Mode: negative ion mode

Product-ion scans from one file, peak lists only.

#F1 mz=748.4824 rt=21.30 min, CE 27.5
strong (>30%): 61.9883
weak (<5%): 98.3362

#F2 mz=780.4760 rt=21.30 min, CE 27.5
strong (>30%): 61.9883
weak (<5%): 98.3363

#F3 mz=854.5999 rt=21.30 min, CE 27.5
strong (>30%): 61.9883

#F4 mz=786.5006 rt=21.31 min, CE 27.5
strong (>30%): 61.9883

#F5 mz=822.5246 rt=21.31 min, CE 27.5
strong (>30%): 61.9883

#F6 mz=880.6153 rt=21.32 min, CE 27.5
strong (>30%): 61.9883
weak (<5%): 98.3352

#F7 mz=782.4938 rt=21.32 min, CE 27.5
strong (>30%): 61.9883

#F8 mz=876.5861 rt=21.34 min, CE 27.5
strong (>30%): 61.9883
weak (<5%): 78.9591

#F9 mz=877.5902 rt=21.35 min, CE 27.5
strong (>30%): 61.9883

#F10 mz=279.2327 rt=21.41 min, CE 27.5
strong (>30%): 279.2327
medium (5-30%): 206.9888

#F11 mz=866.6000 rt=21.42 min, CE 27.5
strong (>30%): 61.9883

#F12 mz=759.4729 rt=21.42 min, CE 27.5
strong (>30%): 61.9883
medium (5-30%): 96.9695 78.9590
weak (<5%): 255.2329

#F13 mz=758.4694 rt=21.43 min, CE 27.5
strong (>30%): 61.9883
weak (<5%): 98.3351 78.9590

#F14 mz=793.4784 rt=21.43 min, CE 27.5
strong (>30%): 61.9883
weak (<5%): 72.9931 98.3350

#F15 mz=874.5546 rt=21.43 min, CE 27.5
strong (>30%): 61.9883

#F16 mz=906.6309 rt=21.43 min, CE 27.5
strong (>30%): 98.3352 78.9590

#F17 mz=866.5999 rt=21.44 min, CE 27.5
strong (>30%): 61.9883

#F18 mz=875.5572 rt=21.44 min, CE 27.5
strong (>30%): 61.9883
weak (<5%): 78.9589 98.3362

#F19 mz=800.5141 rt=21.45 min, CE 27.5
strong (>30%): 61.9883

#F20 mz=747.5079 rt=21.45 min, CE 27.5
strong (>30%): 61.9883
weak (<5%): 255.2323 279.2328

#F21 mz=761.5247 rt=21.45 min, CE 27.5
strong (>30%): 61.9883

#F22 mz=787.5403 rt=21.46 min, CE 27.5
strong (>30%): 61.9883
weak (<5%): 279.2332

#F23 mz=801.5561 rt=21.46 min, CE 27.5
strong (>30%): 61.9883

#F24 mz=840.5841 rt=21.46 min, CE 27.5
strong (>30%): 61.9883

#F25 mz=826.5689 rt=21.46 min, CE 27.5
strong (>30%): 61.9883
weak (<5%): 98.3344

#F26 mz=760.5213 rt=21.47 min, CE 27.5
strong (>30%): 61.9883
weak (<5%): 96.9697 78.9590

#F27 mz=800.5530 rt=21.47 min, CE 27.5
strong (>30%): 61.9883

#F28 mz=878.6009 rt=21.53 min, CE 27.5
strong (>30%): 61.9883

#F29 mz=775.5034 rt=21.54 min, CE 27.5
strong (>30%): 61.9883
weak (<5%): 255.2326 72.9931

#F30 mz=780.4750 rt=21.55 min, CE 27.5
strong (>30%): 61.9883
weak (<5%): 98.3343
